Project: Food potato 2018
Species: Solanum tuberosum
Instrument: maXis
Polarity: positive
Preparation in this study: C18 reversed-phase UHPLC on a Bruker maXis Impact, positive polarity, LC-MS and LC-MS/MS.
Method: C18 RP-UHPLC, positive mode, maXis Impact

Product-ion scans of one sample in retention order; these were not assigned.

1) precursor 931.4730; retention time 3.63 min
m/z 147.0419 / 9; 212.0985 / 10; 217.1288 / 10; 219.1299 / 10; 245.1240 / 9; 293.0995 / 6; 299.1310 / 15; 317.0602 / 77; 318.0633 / 14; 346.1693 / 6; 398.1974 / 12; 479.1099 / 11; 562.2397 / 7; 616.3201 / 39; 617.3185 / 14; 771.2021 / 12; 772.3743 / 6; 813.4051 / 6; 821.9099 / 9; 822.4090 / 7; 822.9115 / 6; 931.4736 / 100

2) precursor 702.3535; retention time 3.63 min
m/z 86.0961 / 45; 120.0789 / 23; 129.0995 / 100; 136.0728 / 25; 187.1400 / 44; 215.1330 / 32; 230.0744 / 25; 233.1243 / 39; 245.1807 / 27; 261.1188 / 36; 317.1856 / 26; 344.1542 / 85; 345.1577 / 22; 362.1653 / 50; 363.1804 / 36; 398.6998 / 46; 399.1985 / 24; 415.1953 / 29; 579.2804 / 23; 611.3137 / 35; 633.3611 / 92; 634.3657 / 58

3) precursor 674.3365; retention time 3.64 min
m/z 86.0954 / 29; 129.0632 / 23; 129.0997 / 19; 130.0469 / 52; 136.0726 / 33; 143.1150 / 17; 147.0729 / 100; 155.0784 / 18; 200.0991 / 72; 200.1366 / 17; 228.1301 / 20; 230.0720 / 15; 260.1546 / 40; 263.1329 / 36; 271.1704 / 43; 285.1502 / 17; 299.1649 / 34; 343.1545 / 21; 360.1856 / 65; 361.1888 / 20; 462.2283 / 18; 671.3618 / 18

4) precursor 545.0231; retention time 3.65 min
m/z 84.0430 / 17; 84.0792 / 17; 86.0952 / 59; 98.0585 / 17; 110.0695 / 40; 120.0778 / 43; 129.0986 / 100; 130.0837 / 19; 130.0989 / 13; 136.0716 / 14; 143.1163 / 16; 147.1093 / 32; 159.0865 / 20; 169.0580 / 14; 186.0807 / 31; 188.1343 / 23; 190.0493 / 95; 197.1255 / 33; 211.1410 / 15; 228.0923 / 13; 299.1628 / 17; 424.2110 / 18

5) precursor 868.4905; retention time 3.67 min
m/z 868.4901 / 100

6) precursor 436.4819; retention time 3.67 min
m/z 70.0661 / 14; 84.0797 / 22; 112.0844 / 18; 115.0838 / 9; 120.0783 / 24; 129.0996 / 100; 130.0624 / 26; 130.1027 / 13; 132.0769 / 10; 159.0880 / 43; 201.1224 / 12; 244.1609 / 12; 276.1631 / 20; 339.1667 / 15; 344.1965 / 10; 386.6999 / 10; 400.6963 / 20; 401.1988 / 11; 415.2102 / 22; 415.7121 / 13; 416.1817 / 13; 429.2062 / 19

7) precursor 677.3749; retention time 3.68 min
m/z 136.0724 / 51; 141.0996 / 48; 169.0936 / 87; 187.1395 / 30; 215.1343 / 24; 233.1238 / 34; 261.1180 / 34; 314.1436 / 17; 332.1547 / 53; 344.1538 / 48; 362.1641 / 49; 405.2065 / 16; 415.1895 / 46; 433.2002 / 78; 434.2028 / 22; 457.2351 / 14; 475.2473 / 17; 518.2888 / 25; 528.2713 / 24; 546.2813 / 33; 606.3386 / 15; 677.3755 / 100

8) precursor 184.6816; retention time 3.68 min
m/z 84.0807 / 19; 85.0887 / 6; 98.0939 / 5; 100.1103 / 100; 101.1152 / 3; 126.1248 / 44; 127.1253 / 5

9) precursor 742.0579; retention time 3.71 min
m/z 86.0952 / 6; 120.0756 / 6; 129.1001 / 16; 157.0949 / 7; 169.1314 / 9; 183.1475 / 8; 186.1203 / 6; 197.1236 / 10; 211.1414 / 8; 254.1552 / 6; 300.1109 / 14; 371.1499 / 7; 425.2321 / 10; 454.1859 / 10; 472.1978 / 14; 472.2800 / 100; 473.2845 / 22; 704.0339 / 10; 704.3630 / 9; 704.7051 / 7; 740.4427 / 15; 742.0575 / 17

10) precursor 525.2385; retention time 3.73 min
m/z 84.0428 / 4; 84.0797 / 4; 110.0690 / 8; 120.0780 / 10; 129.1013 / 17; 130.0612 / 4; 136.0735 / 100; 137.0756 / 10; 146.0571 / 25; 159.0868 / 6; 181.0936 / 28; 188.0674 / 8; 205.0942 / 4; 207.0613 / 5; 209.0877 / 15; 245.1254 / 5; 273.1174 / 21; 274.1209 / 5; 301.1113 / 4; 344.1620 / 5; 361.1911 / 9; 492.2512 / 14

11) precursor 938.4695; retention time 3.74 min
m/z 120.0793 / 35; 147.0410 / 18; 191.1131 / 22; 219.1083 / 33; 243.1037 / 50; 261.1191 / 43; 314.1399 / 20; 317.0595 / 28; 318.0632 / 27; 333.1493 / 70; 350.1756 / 90; 351.1761 / 19; 374.2001 / 21; 461.2073 / 100; 462.2130 / 28; 521.2703 / 19; 627.3724 / 22; 707.8716 / 21; 721.3243 / 22; 834.4000 / 36; 835.4076 / 20; 938.4713 / 99

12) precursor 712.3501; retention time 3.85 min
m/z 70.0654 / 7; 86.0957 / 7; 110.0701 / 6; 120.0786 / 6; 129.1002 / 9; 156.0743 / 4; 173.1251 / 12; 183.1107 / 5; 201.1199 / 11; 230.0735 / 3; 263.1346 / 100; 264.1379 / 18; 282.1755 / 6; 300.1123 / 3; 363.7004 / 5; 377.6999 / 7; 434.2399 / 5; 472.1954 / 4; 504.2747 / 3; 543.3021 / 9; 543.8053 / 7; 617.3315 / 3
